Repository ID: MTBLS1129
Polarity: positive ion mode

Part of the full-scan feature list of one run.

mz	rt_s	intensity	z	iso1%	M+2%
255.232	452	1.5e4	-	-	-
334.204	452	1.2e4	-	-	-
293.180	452	1.0e4	1	15	-
318.227	452	9.6e3	1	32	18
714.737	453	2.5e4	-	-	-
455.180	454	2.7e4	1	20	-
368.198	454	2.6e4	2	45	-
159.076	454	1.7e4	-	-	-
473.415	454	1.7e4	-	-	-
377.186	454	1.7e4	2	42	-
735.671	454	1.7e4	-	-	-
325.138	454	8.5e3	1	21	-
753.359	454	8.1e3	1	44	-
378.183	454	7.7e3	2	42	-
529.253	454	7.1e3	-	-	-
360.209	454	6.6e3	2	65	-
510.449	455	1.3e4	1	34	-
245.224	455	1.1e4	-	-	-
757.374	455	6.7e3	1	39	-
327.218	455	3.2e4	-	-	-
259.170	455	3.2e4	1	19	-
717.682	455	2.2e4	-	-	-
687.386	455	1.5e4	1	46	46
603.534	455	1.4e4	1	36	-
830.562	455	4.7e4	1	37	-
235.169	455	4.3e4	1	17	-
733.381	455	3.9e4	1	36	-
828.548	455	3.7e4	1	41	-
259.166	455	3.0e4	1	20	-
359.166	455	2.2e4	-	-	-
207.136	455	2.2e4	1	14	-
700.487	455	2.2e4	1	33	-
627.532	455	1.7e4	1	41	27
217.158	455	1.3e4	-	-	-
584.403	455	1.2e4	1	29	-
203.180	455	1.2e4	-	-	-
128.062	455	1.1e4	-	-	-
115.054	455	1.1e4	-	-	-
854.563	455	1.1e4	1	41	-
185.132	455	9.5e3	-	-	-
249.185	455	9.5e3	-	-	-
223.167	455	9.4e3	-	-	-
131.085	455	9.2e3	-	-	-
328.217	455	9.1e3	-	-	-
135.117	455	8.6e3	-	-	-
209.152	455	8.5e3	-	-	-
171.116	455	8.1e3	-	-	-
177.164	455	8.0e3	-	-	-
633.518	455	7.9e3	1	38	-
346.272	455	7.6e3	-	-	-
411.183	455	7.4e3	1	27	-
191.179	455	7.0e3	-	-	-
189.125	455	6.8e3	-	-	-
91.054	455	6.7e3	-	-	-
816.583	455	6.7e3	1	28	-
175.148	455	6.6e3	-	-	-
163.147	455	6.3e3	-	-	-
755.375	455	6.3e3	-	-	-
813.683	455	6.3e3	-	-	-
575.502	455	6.1e3	-	-	-
270.279	456	4.2e4	1	16	-
118.065	456	2.6e4	-	-	-
669.415	456	1.8e4	1	39	13
605.549	456	1.3e4	1	39	-
734.567	456	1.1e4	-	-	-
364.162	456	1.1e4	-	-	-
223.170	456	1.0e4	-	-	-
675.430	456	9.9e3	1	38	-
417.198	456	8.7e3	1	22	-
794.578	456	8.5e3	-	-	-
365.168	456	8.5e3	-	-	-
802.535	456	8.2e3	-	-	-
121.100	456	7.0e3	-	-	-
725.830	456	6.4e3	-	-	-
850.550	456	6.6e3	1	35	-
502.328	456	1.2e4	1	24	-
282.281	457	4.0e4	1	16	-
425.287	457	1.6e4	1	21	-
313.272	457	1.5e4	1	16	-
368.426	457	5.1e4	1	22	3
387.182	459	4.1e4	1	22	34
369.208	459	3.1e4	-	-	-
313.254	459	2.2e4	1	21	-
385.180	459	7.4e3	-	-	-
353.234	459	6.1e3	-	-	-
282.277	460	1.3e4	1	25	-
544.374	460	1.1e4	1	32	-
443.212	460	1.0e4	-	-	-
552.401	460	7.1e3	-	-	-
583.323	461	3.4e4	1	24	6
341.304	461	2.9e4	1	21	-
343.286	461	1.9e4	2	47	-
565.312	461	1.8e4	-	-	-
574.384	461	1.6e4	-	-	-
528.341	461	1.4e4	1	27	-
437.191	461	9.1e3	-	-	-
599.502	461	8.0e3	-	-	-
319.194	461	3.8e4	1	18	-
175.148	461	2.1e4	1	13	-
802.534	461	2.0e4	-	-	-
546.484	461	1.7e4	1	43	-
163.147	461	1.3e4	1	17	-
796.577	461	1.1e4	-	-	-
371.264	461	8.7e3	-	-	-
119.085	461	8.5e3	-	-	-
259.242	461	7.9e3	-	-	-
769.578	461	7.9e3	-	-	-
135.116	461	7.6e3	-	-	-
203.180	461	7.6e3	-	-	-
518.321	461	7.4e3	-	-	-
303.218	461	6.9e3	-	-	-
751.564	461	6.7e3	-	-	-
818.596	461	6.7e3	-	-	-
91.054	461	6.4e3	-	-	-
121.100	461	6.2e3	-	-	-
349.273	461	2.7e4	1	22	-
335.165	461	2.5e4	1	19	-
788.616	461	1.7e4	1	39	-
161.133	461	1.7e4	-	-	-
189.163	461	1.6e4	1	16	-
794.576	461	1.6e4	-	-	-
193.158	461	1.5e4	-	-	-
147.116	461	1.3e4	-	-	-
835.660	461	1.3e4	1	51	22
742.530	461	1.3e4	-	-	-
207.173	461	1.3e4	1	16	-
610.418	461	1.2e4	1	31	-
149.132	461	1.2e4	-	-	-
179.142	461	1.1e4	-	-	-
133.101	461	1.1e4	-	-	-
344.242	461	1.1e4	1	33	-
543.477	461	1.1e4	1	35	-
762.602	461	1.1e4	-	-	-
221.227	461	1.1e4	-	-	-
403.281	461	1.0e4	-	-	-
729.583	461	8.2e3	-	-	-
105.069	461	8.0e3	-	-	-
341.160	461	7.9e3	-	-	-
338.346	461	7.6e3	-	-	-
165.125	461	7.1e3	-	-	-
582.370	461	6.6e3	-	-	-
561.487	461	6.2e3	-	-	-
109.100	461	6.1e3	-	-	-
700.487	462	4.3e4	1	31	6
725.830	462	4.2e4	1	8	-
766.562	462	3.5e4	1	33	-
536.371	462	2.9e4	-	-	-
782.846	462	2.2e4	-	-	-
854.563	462	2.0e4	1	46	-
558.353	462	1.7e4	-	-	-
361.234	462	1.7e4	-	-	-
790.558	462	1.4e4	1	26	-
678.505	462	1.4e4	1	38	-
740.529	462	1.4e4	-	-	-
263.530	462	1.2e4	-	-	-
792.578	462	1.1e4	-	-	-
588.438	462	1.0e4	-	-	-
577.519	462	9.1e3	-	-	-
724.516	462	9.0e3	-	-	-
746.595	462	8.7e3	1	36	-
723.495	462	8.2e3	-	-	-
734.583	462	8.0e3	1	47	-
804.839	462	6.2e3	-	-	-
358.275	462	6.2e3	-	-	-
325.212	462	5.1e4	1	17	-
768.576	462	2.6e4	-	-	-
666.481	462	2.1e4	1	33	12
393.198	462	1.5e4	1	22	-
395.350	462	1.4e4	-	-	-
742.537	462	1.4e4	1	25	-
793.547	462	1.3e4	-	-	-
856.576	462	1.2e4	-	-	-
816.583	462	1.2e4	-	-	-
572.401	462	1.2e4	-	-	-
550.424	462	1.0e4	1	30	-
360.220	462	9.6e3	-	-	-
745.477	462	7.3e3	-	-	-
461.186	462	7.2e3	1	20	-
707.376	462	1.6e4	1	33	36
578.416	462	1.2e4	1	25	-
639.387	462	1.0e4	1	43	56
461.190	462	7.7e3	1	19	-
824.560	462	7.1e3	-	-	-
600.397	462	2.5e4	1	30	-
848.538	462	8.4e3	1	32	-
820.515	463	1.5e4	1	42	-
339.288	463	1.3e4	1	26	-
850.550	463	1.3e4	-	-	-
846.524	463	1.1e4	1	36	-
624.317	463	1.1e4	-	-	-
872.532	463	1.0e4	1	42	-
537.339	464	2.4e4	1	28	6
645.296	464	9.1e3	-	-	-
353.266	464	6.2e3	-	-	-
623.316	464	4.4e4	-	-	-
494.317	464	7.8e3	-	-	-
185.114	465	7.4e3	-	-	-
199.187	467	8.0e3	-	-	-
510.354	467	4.8e4	1	21	3
665.465	468	7.0e3	-	-	-
762.586	468	6.7e3	-	-	-
210.127	468	7.7e3	-	-	-
427.304	468	6.0e3	-	-	-
125.084	468	1.2e4	-	-	-
331.263	469	3.8e4	1	22	-
217.107	469	6.2e3	-	-	-
512.502	469	2.4e4	1	33	-
375.227	469	2.4e4	1	19	-
387.182	469	9.0e3	-	-	-
515.312	469	8.2e3	-	-	-
339.288	470	3.1e4	1	21	-
357.299	470	2.0e4	1	24	-
379.282	470	1.5e4	1	21	-
265.253	470	1.5e4	1	21	-
580.333	470	2.1e4	-	-	-
518.359	470	1.9e4	1	25	-
395.351	470	1.6e4	1	23	-
536.607	470	1.6e4	-	-	-
515.308	470	8.6e3	-	-	-
289.250	471	1.6e4	-	-	-
104.106	471	1.1e4	-	-	-
351.226	471	2.0e4	1	17	-
345.209	471	9.4e3	1	18	-
165.990	472	9.8e3	-	-	-
559.132	472	1.6e4	1	47	31
371.100	472	1.3e4	1	35	21
355.069	472	1.1e4	1	33	-
560.128	472	7.3e3	-	-	-
489.361	473	7.6e3	1	19	-
90.508	473	3.9e4	-	-	-
194.153	473	1.6e4	1	14	-
91.505	474	1.4e4	-	-	-
99.513	474	1.2e4	-	-	-
217.104	476	7.8e3	-	-	-
141.983	476	3.4e4	1	16	-
98.961	476	1.5e4	-	-	-
100.956	476	6.5e3	-	-	-
143.959	476	9.2e3	-	-	-
105.954	476	7.2e3	-	-	-
184.985	477	1.6e4	1	7	37
103.955	477	1.6e4	-	-	-
428.334	477	7.6e3	-	-	-
488.358	477	3.1e4	-	-	-
621.439	477	1.1e4	-	-	-
562.387	477	9.2e3	1	26	-
444.331	478	1.7e4	-	-	-
140.995	478	1.3e4	-	-	-
604.434	478	1.4e4	1	35	-
626.409	478	1.0e4	-	-	-
538.328	479	3.4e4	1	21	4
494.586	479	3.3e4	1	5	-
473.299	479	9.2e3	1	23	-
322.346	479	7.6e3	1	27	-
558.387	479	8.5e3	1	52	-
125.986	480	3.0e4	-	-	-
366.377	480	7.2e3	-	-	-
310.312	480	6.6e3	-	-	-
562.420	481	5.0e4	1	26	-
564.340	481	4.5e4	1	25	-
389.197	481	2.8e4	1	24	38
377.241	481	2.4e4	1	19	6
496.373	481	2.3e4	1	22	-
584.404	481	2.1e4	1	27	-
499.315	481	1.4e4	1	25	-
520.789	481	1.4e4	-	-	-
542.596	481	1.2e4	-	-	-
518.354	481	1.2e4	1	22	-
348.361	481	1.1e4	1	27	-
718.540	482	9.8e3	1	36	-
734.566	482	8.0e3	-	-	-
744.562	482	1.4e4	1	30	-
665.465	482	7.6e3	-	-	-
560.404	483	4.9e4	1	27	-
561.408	483	1.3e4	-	-	-
540.534	483	1.8e4	1	32	-
104.106	485	2.1e4	-	-	-
395.220	486	3.4e4	1	20	36
372.293	486	2.5e4	1	21	8
889.525	486	1.0e4	1	43	-
527.347	486	8.9e3	1	26	-
796.515	486	7.2e3	-	-	-
588.433	488	2.6e4	1	25	-
584.404	488	1.3e4	1	33	-
626.394	488	8.7e3	-	-	-
339.287	488	7.6e3	1	20	-
697.793	488	7.5e3	-	-	-
283.261	488	6.6e3	-	-	-
341.179	488	6.1e3	-	-	-
581.366	489	3.7e4	1	27	6
788.558	489	3.4e4	1	36	45
792.564	489	3.0e4	-	-	-
794.580	489	2.3e4	-	-	-
745.477	489	2.1e4	1	47	24
380.208	489	2.1e4	1	24	40
793.554	489	2.0e4	-	-	-
854.565	489	2.0e4	1	40	-
814.572	489	1.9e4	1	30	-
802.536	489	1.9e4	-	-	-
339.182	489	1.8e4	-	-	-
751.566	489	1.7e4	-	-	-
590.355	489	1.3e4	1	30	-
714.506	489	1.1e4	1	39	-
805.065	489	1.0e4	-	-	-
723.814	489	9.0e3	-	-	-
712.527	489	8.3e3	-	-	-
638.451	489	8.0e3	1	37	-
778.820	489	7.7e3	-	-	-
656.462	489	7.2e3	1	41	-
726.045	489	7.2e3	-	-	-
808.871	489	6.4e3	-	-	-
493.312	489	5.1e4	1	23	-
782.851	489	5.1e4	1	6	-
768.574	489	4.8e4	1	30	18
265.253	489	4.7e4	1	19	-
537.340	489	4.6e4	1	25	-
449.288	489	4.6e4	1	22	4
700.489	489	4.5e4	-	-	-
872.536	489	3.4e4	1	36	19
780.831	489	3.0e4	1	5	-
820.521	489	2.9e4	1	41	35
856.578	489	2.9e4	1	38	26
666.481	489	2.6e4	1	36	13
184.072	489	2.2e4	-	-	-
413.266	489	2.1e4	1	25	-
728.520	489	2.0e4	-	-	-
796.581	489	1.8e4	-	-	-
630.446	489	1.8e4	1	35	7
850.551	489	1.7e4	1	35	19
846.530	489	1.4e4	1	38	-
798.546	489	1.2e4	-	-	-
835.660	489	1.2e4	1	52	22
301.075	489	1.1e4	1	17	-
764.547	489	1.1e4	-	-	-
818.594	489	1.0e4	1	20	-
247.244	489	9.5e3	-	-	-
721.474	489	9.1e3	-	-	-
771.498	489	9.1e3	1	53	34
437.197	489	6.8e3	1	28	-
713.445	489	6.4e3	-	-	-
405.261	489	3.3e4	-	-	-
625.391	489	2.4e4	-	-	-
848.540	489	1.9e4	1	33	-
681.575	489	1.9e4	1	42	-
816.584	489	1.7e4	1	34	-
898.552	489	9.0e3	1	46	-
261.130	489	7.9e3	-	-	-
378.208	489	7.4e3	-	-	-
876.565	489	7.0e3	1	33	-
327.225	489	6.9e3	1	22	-
359.240	489	6.8e3	-	-	-
437.191	489	6.6e3	1	29	-
570.380	489	6.0e3	1	35	-
651.566	490	1.2e4	1	36	-
365.302	492	1.3e4	1	22	-
140.997	492	7.1e3	-	-	-
310.309	493	3.1e4	1	19	-
425.214	493	1.1e4	-	-	-
473.300	494	1.4e4	1	22	-
365.199	494	1.0e4	-	-	-
236.070	494	6.5e3	-	-	-
284.295	494	3.5e4	1	17	-
451.316	494	8.1e3	1	24	-
494.565	494	7.6e3	1	35	-
383.203	495	1.3e4	-	-	-
788.621	496	6.6e3	1	36	-
229.139	497	8.2e3	-	-	-
336.325	498	6.2e3	1	26	-
577.413	498	9.8e3	-	-	-
166.104	498	6.7e3	-	-	-
406.265	499	6.1e3	-	-	-
354.284	499	6.4e3	1	23	22
357.137	500	7.4e3	-	-	-
372.292	501	2.1e4	1	20	6
236.070	502	6.0e3	-	-	-
341.305	502	1.8e4	1	16	-
534.392	502	6.8e3	1	28	-
785.585	505	2.3e4	-	-	-
522.596	507	9.6e3	1	43	11
685.434	507	7.3e3	-	-	-
708.504	508	1.4e4	-	-	-
663.452	508	1.8e4	-	-	-
688.535	509	1.6e4	1	45	17
693.490	509	8.4e3	1	36	-
644.509	510	1.9e4	1	34	-
284.296	510	2.2e4	-	-	-
332.331	510	1.4e4	-	-	-
312.328	510	1.2e4	-	-	-
316.930	510	7.1e3	-	-	-
649.465	511	1.4e4	1	32	8
605.438	511	2.6e4	1	32	-
600.482	511	2.1e4	1	35	7
561.412	511	2.9e4	1	33	6
556.456	511	1.8e4	1	31	6
517.386	512	2.1e4	1	29	5
473.361	512	7.1e3	1	25	-
229.139	512	8.0e3	-	-	-
413.474	515	1.2e4	-	-	-
149.023	515	1.1e4	-	-	-
401.341	519	1.7e4	1	30	-
217.107	519	6.1e3	-	-	-
